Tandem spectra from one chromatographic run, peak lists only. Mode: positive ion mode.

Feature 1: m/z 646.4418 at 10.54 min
(175.130; 55)
(186.120; 46)
(331.203; 65)
(351.217; 37)
(371.231; 50)
(380.238; 58)
(389.243; 100)
(400.256; 40)
(409.258; 63)
(409.760; 44)
(438.279; 80)
(447.286; 95)
(467.299; 59)
(496.321; 49)
(505.325; 91)
(563.367; 57)
(621.406; 80)
(643.762; 45)

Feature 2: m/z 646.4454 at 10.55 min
(117.089; 66)
(331.206; 33)
(342.217; 28)
(351.221; 32)
(371.235; 40)
(380.241; 43)
(380.741; 32)
(389.247; 73)
(409.259; 56)
(438.282; 84)
(447.289; 100)
(448.287; 28)
(467.303; 71)
(496.328; 32)
(503.313; 28)
(505.328; 72)
(563.367; 56)
(621.412; 65)

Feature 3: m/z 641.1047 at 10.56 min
(117.089; 50)
(186.120; 47)
(351.221; 40)
(371.234; 36)
(380.242; 67)
(389.244; 75)
(409.260; 82)
(409.763; 59)
(438.280; 93)
(438.783; 45)
(447.288; 100)
(467.303; 79)
(496.321; 54)
(496.823; 58)
(505.329; 53)
(525.344; 45)
(554.367; 51)
(563.368; 37)

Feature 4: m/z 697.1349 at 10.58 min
(117.090; 1)
(175.134; 1)
(366.225; 1)
(371.237; 1)
(389.246; 1)
(409.262; 1)
(424.268; 1)
(447.291; 2)
(453.292; 1)
(477.303; 1)
(505.329; 1)
(648.099; 1)
(648.433; 1)
(648.770; 2)
(649.107; 1)
(651.423; 1)
(679.456; 1)
(697.135; 100)

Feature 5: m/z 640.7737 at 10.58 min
(117.090; 53)
(313.195; 32)
(331.207; 34)
(351.221; 57)
(371.236; 41)
(380.243; 59)
(380.747; 37)
(389.247; 86)
(409.264; 95)
(409.765; 34)
(438.284; 100)
(438.783; 46)
(447.288; 77)
(467.306; 81)
(467.809; 35)
(496.325; 56)
(505.332; 42)
(525.342; 34)

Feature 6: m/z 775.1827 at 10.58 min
(101.057; 2)
(380.748; 2)
(389.250; 2)
(432.264; 2)
(447.296; 2)
(454.283; 1)
(468.295; 2)
(525.353; 2)
(533.341; 1)
(696.810; 2)
(697.128; 2)
(697.470; 2)
(711.464; 1)
(726.485; 4)
(726.822; 2)
(727.148; 2)
(727.481; 2)
(775.185; 100)

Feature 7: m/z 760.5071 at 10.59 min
(99.078; 2)
(179.109; 3)
(380.237; 3)
(403.242; 2)
(439.278; 2)
(620.918; 2)
(648.113; 2)
(648.432; 2)
(648.774; 3)
(696.799; 2)
(697.128; 3)
(711.475; 4)
(711.806; 11)
(712.143; 12)
(712.483; 8)
(741.160; 2)
(756.856; 2)
(760.507; 100)

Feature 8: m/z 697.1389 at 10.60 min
(117.090; 1)
(255.155; 1)
(351.225; 1)
(361.218; 1)
(366.728; 1)
(409.269; 1)
(419.264; 1)
(424.270; 1)
(438.286; 1)
(447.293; 1)
(467.309; 1)
(482.315; 1)
(505.336; 1)
(621.411; 1)
(648.100; 1)
(648.444; 2)
(648.773; 1)
(697.140; 100)

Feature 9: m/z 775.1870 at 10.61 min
(338.202; 2)
(381.242; 2)
(409.257; 2)
(454.785; 2)
(483.305; 2)
(496.323; 2)
(563.379; 2)
(570.365; 2)
(648.769; 2)
(696.800; 2)
(697.464; 2)
(711.472; 2)
(726.478; 3)
(726.845; 3)
(731.177; 2)
(737.503; 2)
(773.489; 2)
(775.187; 100)

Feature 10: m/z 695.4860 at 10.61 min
(366.229; 32)
(395.250; 34)
(409.264; 41)
(419.259; 33)
(424.273; 33)
(447.292; 38)
(453.294; 37)
(453.793; 30)
(467.308; 31)
(525.347; 31)
(648.104; 91)
(648.439; 100)
(648.774; 61)
(649.108; 29)
(651.427; 38)
(693.206; 45)
(693.456; 48)
(693.713; 32)

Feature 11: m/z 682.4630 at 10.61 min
(117.090; 1)
(313.198; 2)
(351.227; 1)
(373.236; 2)
(380.245; 2)
(389.248; 2)
(402.265; 2)
(433.270; 2)
(438.281; 2)
(447.290; 3)
(467.307; 2)
(496.334; 2)
(607.395; 3)
(662.779; 4)
(663.119; 2)
(665.441; 2)
(679.453; 2)
(682.462; 100)

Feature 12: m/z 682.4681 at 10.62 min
(117.091; 1)
(175.133; 2)
(186.125; 2)
(373.242; 2)
(431.282; 2)
(431.786; 2)
(433.281; 2)
(438.291; 2)
(447.293; 2)
(489.314; 1)
(518.344; 1)
(607.399; 2)
(663.124; 2)
(665.454; 2)
(678.953; 2)
(679.466; 2)
(680.462; 2)
(682.468; 100)

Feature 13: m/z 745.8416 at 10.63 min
(361.219; 2)
(431.280; 2)
(477.309; 2)
(482.320; 3)
(482.813; 2)
(505.341; 2)
(511.341; 2)
(648.451; 2)
(682.459; 2)
(696.809; 6)
(697.141; 9)
(697.477; 13)
(697.806; 4)
(698.147; 3)
(704.207; 2)
(713.501; 2)
(726.828; 3)
(745.843; 100)

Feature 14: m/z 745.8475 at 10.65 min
(273.186; 1)
(381.241; 1)
(424.277; 1)
(439.283; 1)
(446.292; 1)
(477.310; 1)
(482.313; 1)
(569.380; 1)
(613.412; 1)
(668.124; 1)
(696.813; 4)
(697.150; 4)
(697.482; 5)
(697.812; 2)
(726.502; 2)
(737.509; 1)
(744.225; 1)
(745.848; 100)

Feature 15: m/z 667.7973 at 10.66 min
(108.086; 3)
(117.092; 4)
(389.260; 4)
(390.264; 3)
(438.295; 4)
(439.286; 3)
(447.301; 5)
(505.344; 3)
(554.379; 3)
(563.384; 4)
(621.425; 6)
(648.112; 10)
(648.450; 9)
(648.778; 9)
(649.115; 4)
(665.964; 3)
(666.220; 3)
(667.797; 100)

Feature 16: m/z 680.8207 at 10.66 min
(157.123; 62)
(313.207; 61)
(351.228; 64)
(373.245; 100)
(373.743; 81)
(375.239; 88)
(389.258; 84)
(402.264; 79)
(409.279; 70)
(431.283; 62)
(433.282; 88)
(438.293; 77)
(447.298; 71)
(491.322; 62)
(518.348; 69)
(621.423; 65)
(677.471; 71)
(678.456; 82)

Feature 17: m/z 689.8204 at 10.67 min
(366.233; 47)
(395.258; 65)
(395.760; 52)
(409.776; 43)
(431.790; 45)
(454.801; 42)
(467.319; 57)
(540.361; 46)
(563.375; 64)
(621.418; 45)
(648.114; 73)
(648.446; 69)
(648.781; 57)
(667.460; 82)
(667.792; 100)
(668.130; 50)
(687.966; 63)
(688.224; 46)

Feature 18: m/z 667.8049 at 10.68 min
(117.095; 2)
(175.138; 3)
(233.181; 2)
(371.252; 2)
(380.253; 3)
(409.278; 2)
(438.299; 2)
(439.287; 2)
(447.306; 3)
(496.337; 2)
(505.355; 2)
(525.368; 2)
(554.880; 2)
(563.388; 2)
(648.127; 2)
(648.458; 2)
(665.977; 2)
(667.805; 100)

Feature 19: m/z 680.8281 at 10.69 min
(373.248; 44)
(375.242; 57)
(380.754; 49)
(389.258; 100)
(402.268; 70)
(433.290; 51)
(438.298; 70)
(447.305; 66)
(460.311; 71)
(467.318; 50)
(489.334; 60)
(491.328; 47)
(496.340; 51)
(505.344; 43)
(549.372; 42)
(563.394; 56)
(607.419; 45)
(621.435; 61)

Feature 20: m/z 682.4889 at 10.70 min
(117.096; 1)
(373.752; 1)
(389.266; 1)
(402.273; 1)
(409.282; 1)
(431.294; 1)
(431.798; 1)
(433.296; 1)
(438.305; 1)
(447.308; 1)
(460.316; 1)
(467.325; 1)
(467.826; 1)
(491.336; 1)
(496.351; 1)
(621.442; 1)
(679.479; 1)
(682.489; 100)

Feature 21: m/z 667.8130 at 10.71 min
(117.096; 1)
(158.969; 1)
(186.131; 1)
(389.267; 2)
(390.272; 1)
(409.281; 1)
(409.784; 1)
(438.804; 1)
(447.307; 2)
(467.324; 1)
(467.822; 2)
(496.344; 2)
(505.354; 3)
(525.368; 1)
(648.129; 1)
(665.973; 1)
(666.221; 1)
(667.814; 100)

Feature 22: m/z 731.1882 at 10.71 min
(157.107; 1)
(186.128; 1)
(359.240; 1)
(419.277; 1)
(431.290; 1)
(446.294; 1)
(467.326; 2)
(482.328; 1)
(504.347; 1)
(533.363; 1)
(563.388; 1)
(679.484; 1)
(682.150; 3)
(682.486; 4)
(682.822; 5)
(683.151; 2)
(695.484; 1)
(731.190; 100)

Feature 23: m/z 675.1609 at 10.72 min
(157.110; 50)
(371.252; 51)
(373.249; 80)
(380.262; 98)
(389.267; 47)
(402.273; 52)
(409.286; 100)
(431.295; 54)
(433.297; 62)
(438.300; 79)
(438.800; 59)
(447.309; 82)
(460.319; 77)
(460.819; 55)
(467.325; 59)
(496.346; 83)
(505.349; 60)
(525.373; 56)

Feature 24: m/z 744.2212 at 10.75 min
(233.185; 52)
(351.241; 81)
(381.259; 55)
(410.276; 50)
(438.804; 56)
(447.306; 58)
(497.337; 69)
(525.874; 62)
(555.888; 55)
(563.401; 53)
(667.820; 70)
(668.158; 55)
(679.499; 100)
(737.529; 54)
(740.524; 79)
(740.864; 50)
(741.009; 63)
(741.199; 82)

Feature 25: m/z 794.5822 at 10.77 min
(374.256; 5)
(405.279; 5)
(446.321; 5)
(461.313; 5)
(497.854; 5)
(659.981; 6)
(667.499; 5)
(667.828; 5)
(682.175; 5)
(682.511; 5)
(716.526; 6)
(717.188; 5)
(730.888; 7)
(745.544; 10)
(745.881; 16)
(746.214; 9)
(747.204; 5)
(794.585; 100)

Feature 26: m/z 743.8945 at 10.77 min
(186.131; 65)
(313.213; 56)
(314.217; 52)
(352.235; 56)
(409.290; 49)
(438.318; 53)
(468.328; 64)
(496.366; 56)
(497.352; 59)
(526.882; 55)
(667.830; 50)
(668.162; 60)
(701.513; 49)
(740.200; 45)
(740.534; 75)
(740.868; 100)
(741.200; 60)
(741.545; 55)

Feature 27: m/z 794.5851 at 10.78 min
(117.102; 3)
(405.265; 2)
(417.292; 2)
(475.830; 2)
(547.387; 2)
(668.171; 3)
(682.491; 3)
(716.194; 5)
(716.528; 3)
(730.877; 4)
(731.207; 4)
(731.540; 4)
(745.549; 7)
(745.882; 7)
(746.216; 9)
(746.545; 3)
(752.275; 3)
(794.586; 100)

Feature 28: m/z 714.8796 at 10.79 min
(172.118; 12)
(175.143; 10)
(331.232; 10)
(366.253; 10)
(389.277; 12)
(395.281; 13)
(409.290; 12)
(438.317; 14)
(453.323; 15)
(482.345; 10)
(505.367; 12)
(511.368; 14)
(540.393; 11)
(667.497; 100)
(667.830; 79)
(668.165; 62)
(668.495; 35)
(709.515; 16)

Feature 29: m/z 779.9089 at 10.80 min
(352.235; 3)
(381.759; 3)
(395.781; 3)
(446.309; 4)
(526.369; 3)
(665.473; 3)
(667.492; 6)
(667.829; 5)
(668.504; 5)
(682.166; 5)
(716.204; 4)
(730.874; 5)
(731.210; 15)
(731.544; 16)
(731.877; 7)
(732.214; 4)
(732.536; 3)
(779.909; 100)

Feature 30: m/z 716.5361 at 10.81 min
(117.099; 1)
(361.245; 1)
(389.283; 1)
(395.280; 1)
(409.292; 1)
(424.300; 1)
(424.803; 1)
(453.321; 1)
(467.333; 1)
(482.348; 1)
(505.367; 2)
(621.457; 1)
(667.503; 3)
(667.836; 3)
(668.166; 4)
(668.500; 2)
(668.832; 1)
(716.536; 100)

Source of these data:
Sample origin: Mus musculus
Mass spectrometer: maXis
Study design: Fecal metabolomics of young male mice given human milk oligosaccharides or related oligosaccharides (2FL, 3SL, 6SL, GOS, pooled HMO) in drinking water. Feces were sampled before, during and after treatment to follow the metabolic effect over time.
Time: day of treatment: d4
Treatment: 3SL in drinking water
Treatment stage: Treatment
Material: feces
Method: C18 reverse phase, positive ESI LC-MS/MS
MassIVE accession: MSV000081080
